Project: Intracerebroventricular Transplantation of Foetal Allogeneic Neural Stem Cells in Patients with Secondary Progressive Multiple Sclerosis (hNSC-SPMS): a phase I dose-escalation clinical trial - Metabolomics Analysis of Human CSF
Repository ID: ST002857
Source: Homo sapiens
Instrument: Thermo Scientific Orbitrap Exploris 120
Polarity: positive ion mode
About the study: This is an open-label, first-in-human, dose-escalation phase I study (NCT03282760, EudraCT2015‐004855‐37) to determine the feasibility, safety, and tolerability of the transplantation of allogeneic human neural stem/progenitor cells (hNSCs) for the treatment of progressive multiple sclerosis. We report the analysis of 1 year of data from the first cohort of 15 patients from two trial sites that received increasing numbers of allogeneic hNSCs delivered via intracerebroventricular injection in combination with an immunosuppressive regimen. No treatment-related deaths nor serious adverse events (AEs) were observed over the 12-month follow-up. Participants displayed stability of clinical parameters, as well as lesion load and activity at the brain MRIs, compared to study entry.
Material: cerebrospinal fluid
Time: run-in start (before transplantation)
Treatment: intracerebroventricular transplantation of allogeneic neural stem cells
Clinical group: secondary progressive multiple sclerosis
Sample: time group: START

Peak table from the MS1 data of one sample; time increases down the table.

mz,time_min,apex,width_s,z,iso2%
725.1437,2.82,4.3e4,4,-,-
82.0527,2.82,4.3e4,2,-,-
234.1319,2.83,9.5e4,2,2,-
239.2369,2.83,2.2e5,1,1,-
353.2662,2.83,1.2e5,2,-,-
841.0619,2.83,8.1e4,1,-,-
223.9884,2.83,5.2e4,10,-,-
425.2876,2.84,5.9e5,1,1,-
785.1467,2.84,4.1e5,2,1,48
905.0803,2.84,2.6e5,2,1,72
718.2271,2.84,1.1e5,2,-,-
483.4087,2.84,1.1e5,3,-,-
809.0852,2.84,6.9e4,2,-,-
575.1264,2.84,6.5e4,2,-,-
795.5754,2.84,6.3e4,2,-,-
702.2142,2.84,2.4e5,3,1,50
105.9537,2.84,1.7e5,2,-,-
636.1304,2.84,1.6e5,3,-,-
768.1183,2.84,1.4e5,2,1,49
878.2848,2.84,1.3e5,2,1,62
781.1892,2.84,1.1e5,2,-,-
782.1895,2.84,9.2e4,2,1,-
377.3263,2.84,8.7e4,2,-,-
724.1842,2.84,7.0e4,3,1,-
845.1136,2.84,5.5e4,2,-,-
846.1135,2.84,5.5e4,1,-,-
121.9663,2.84,6.0e5,4,-,-
394.3528,2.84,3.4e5,2,-,-
727.1230,2.84,1.6e5,2,1,44
651.1253,2.84,1.3e5,1,-,-
89.5068,2.84,1.2e5,2,-,-
158.0964,2.84,9.9e4,2,-,-
599.1481,2.84,4.7e4,2,-,-
438.3791,2.85,4.9e5,3,-,-
149.0447,2.86,8.0e5,1,-,-
281.0521,2.86,6.8e5,2,-,-
357.0668,2.86,6.6e5,2,-,-
298.0819,2.86,4.6e5,2,-,-
139.9077,2.86,2.1e5,2,-,-
169.0522,2.86,2.0e5,1,-,-
177.0397,2.87,7.5e5,2,-,-
543.1016,2.87,4.5e5,2,-,-
315.0929,2.87,3.4e5,3,-,-
568.1916,2.87,2.7e5,2,-,-
619.0871,2.87,2.6e5,2,-,-
79.0291,2.87,1.4e5,2,-,-
207.0325,2.87,1.3e5,3,-,-
617.0908,2.87,4.1e5,2,-,-
634.8765,2.87,3.8e5,7,-,-
356.2853,2.87,3.5e5,3,-,-
299.0793,2.87,3.0e5,2,-,-
168.0549,2.87,2.5e5,2,-,-
191.0708,2.87,2.2e5,3,-,-
147.0643,2.87,2.1e5,2,-,-
810.5948,2.87,1.9e5,3,-,-
695.1062,2.87,1.8e5,2,-,-
300.0611,2.87,1.7e5,3,-,-
147.0662,2.87,1.7e5,2,-,-
192.0682,2.87,1.4e5,1,-,-
261.1309,2.87,1.1e5,4,-,-
73.0465,2.88,4.1e5,2,-,-
150.0444,2.88,2.5e5,3,-,-
472.9021,2.88,2.4e5,12,-,-
308.0257,2.88,4.8e5,3,-,-
322.0779,2.88,3.3e5,3,-,-
113.0711,2.88,2.5e5,2,-,-
283.0485,2.88,1.8e5,2,-,-
282.0512,2.88,1.6e5,3,-,-
540.1247,2.88,6.6e5,1,-,-
709.1487,2.88,5.7e5,2,1,-
709.1677,2.88,2.1e5,1,-,-
147.9837,2.88,2.0e5,1,-,-
635.1483,2.88,1.9e5,1,-,-
850.2517,2.89,6.9e5,2,1,57
464.1306,2.89,3.4e5,2,-,-
711.1279,2.89,3.0e5,1,1,-
451.3397,2.89,3.0e5,1,-,-
727.1229,2.89,2.5e5,1,1,61
702.8642,2.89,2.5e5,9,-,-
708.1703,2.89,2.4e5,1,-,-
702.2145,2.89,2.3e5,1,-,-
540.8892,2.89,1.8e5,1,-,-
876.5702,2.89,1.6e5,2,-,-
860.2054,2.89,1.5e5,1,-,-
140.0683,2.89,4.1e5,5,-,-
917.1526,2.89,2.1e5,1,-,-
920.1522,2.89,9.1e4,1,-,-
358.2439,2.90,2.2e5,2,1,-
188.0004,2.90,5.6e4,2,-,-
906.8265,2.90,5.0e4,8,-,-
421.2538,2.91,3.1e5,2,1,-
683.5437,2.91,2.9e5,2,1,9
239.2369,2.91,1.6e5,2,1,-
234.1319,2.92,1.4e5,2,2,-
358.7455,2.92,7.0e4,2,-,-
770.4375,2.92,5.9e4,2,1,-
113.0711,2.92,3.2e5,1,-,-
124.0871,2.92,2.4e5,1,-,-
83.0605,2.92,1.6e5,1,-,-
163.0978,2.92,5.1e4,1,-,-
447.0996,2.93,1.6e5,2,-,-
651.1249,2.93,8.2e4,2,1,-
449.0961,2.93,4.9e4,1,-,-
785.1468,2.93,7.1e5,1,1,47
727.1227,2.93,3.2e5,2,1,38
636.1306,2.93,1.8e5,2,1,25
780.1917,2.93,1.0e5,1,-,-
809.0854,2.93,5.5e4,2,-,-
373.0814,2.93,5.2e4,2,-,-
145.9855,2.93,6.9e5,1,-,-
855.2070,2.93,6.4e5,4,-,-
355.0699,2.93,4.1e5,2,1,-
669.1564,2.93,3.7e5,1,1,42
635.1300,2.93,2.5e5,2,-,-
480.1573,2.93,2.5e5,14,1,-
355.2820,2.93,2.2e5,2,1,-
731.1312,2.93,1.9e5,1,1,39
732.2251,2.93,1.9e5,1,1,35
781.1889,2.93,1.7e5,2,1,36
725.1230,2.93,1.4e5,2,1,-
859.2073,2.93,9.6e4,2,-,-
630.1748,2.93,6.8e4,2,1,-
790.2485,2.93,6.2e4,2,1,-
412.0931,2.93,5.4e4,15,-,-
730.2092,2.93,4.6e4,2,-,-
811.6695,2.93,4.4e4,5,-,-
110.5217,2.93,4.3e4,4,-,-
123.9645,2.94,3.9e5,1,-,-
582.2077,2.94,2.3e5,5,1,37
118.0864,2.94,2.1e5,22,-,-
852.2511,2.94,1.9e5,2,1,26
248.0589,2.94,1.2e5,2,-,-
627.1196,2.94,1.1e5,5,1,-
912.1977,2.94,7.8e4,2,-,-
608.8772,2.94,2.0e5,7,-,-
703.2144,2.94,2.0e5,7,-,-
472.9021,2.94,2.0e5,7,-,-
795.2063,2.94,1.8e5,3,-,-
913.1979,2.94,7.4e4,2,1,40
857.1853,2.94,7.1e4,2,1,71
581.1140,2.94,6.6e4,2,-,-
777.2330,2.94,4.6e4,2,-,-
735.1648,2.94,4.5e4,2,-,-
284.9101,2.94,4.3e4,8,-,-
121.9663,2.95,6.9e5,7,-,-
707.1697,2.95,6.8e5,7,1,-
799.1623,2.95,5.3e5,3,1,51
103.9555,2.95,3.4e5,2,-,-
794.2068,2.95,2.0e5,3,-,-
575.1057,2.95,1.7e5,6,1,35
174.1277,2.95,1.4e5,22,1,-
352.8977,2.95,1.3e5,8,-,-
147.9774,2.95,6.4e4,7,-,-
489.1065,2.95,5.7e4,3,-,-
376.3187,2.95,4.4e4,3,-,-
367.2456,2.95,4.4e4,12,-,-
426.2181,2.95,3.5e5,22,1,-
105.9537,2.95,1.7e5,6,-,-
130.1591,2.95,1.5e5,26,-,-
796.2051,2.95,1.5e5,3,1,29
170.0964,2.95,9.9e4,22,-,-
184.9855,2.95,6.8e4,7,-,-
499.9050,2.95,5.5e4,8,-,-
845.1132,2.96,1.6e5,2,1,-
840.1580,2.96,1.6e5,2,1,65
705.2127,2.96,5.2e4,2,-,-
109.5218,2.96,4.8e4,4,-,-
124.0870,2.96,4.9e5,1,-,-
113.0711,2.96,4.1e5,1,-,-
83.0605,2.96,1.5e5,1,-,-
111.0204,2.97,1.6e5,19,-,-
338.3418,2.97,1.3e5,3,1,-
329.1596,2.97,9.2e4,18,-,-
667.1768,2.97,5.5e4,8,-,-
619.0985,2.97,6.2e5,2,1,33
614.1430,2.97,3.7e5,1,1,31
687.1669,2.97,1.6e5,2,1,30
589.4290,2.97,1.3e5,2,1,-
775.1567,2.97,1.2e5,4,1,48
597.1167,2.97,1.0e5,1,1,-
676.8650,2.97,6.9e4,6,-,-
584.4739,2.97,6.6e4,3,-,-
686.1880,2.97,6.4e4,4,-,-
702.2141,2.97,3.1e5,6,-,-
158.0964,2.97,1.1e5,19,-,-
145.9792,2.97,1.1e5,19,-,-
110.0202,2.98,4.5e5,6,-,-
69.0447,2.98,1.4e5,13,-,-
100.1123,2.98,7.8e4,10,-,-
685.1876,2.98,7.6e4,5,-,-
692.8349,2.98,5.4e4,8,-,-
796.5811,2.98,4.4e4,5,-,-
112.1123,2.98,4.3e4,16,-,-
429.0888,2.98,3.7e5,2,1,19
545.4028,2.98,2.1e5,4,1,-
482.1538,2.98,5.1e4,8,-,-
636.1487,2.98,4.5e4,5,-,-
835.6670,2.98,4.4e4,11,-,-
447.0995,2.99,3.0e5,2,1,-
357.0493,2.99,6.4e4,2,-,-
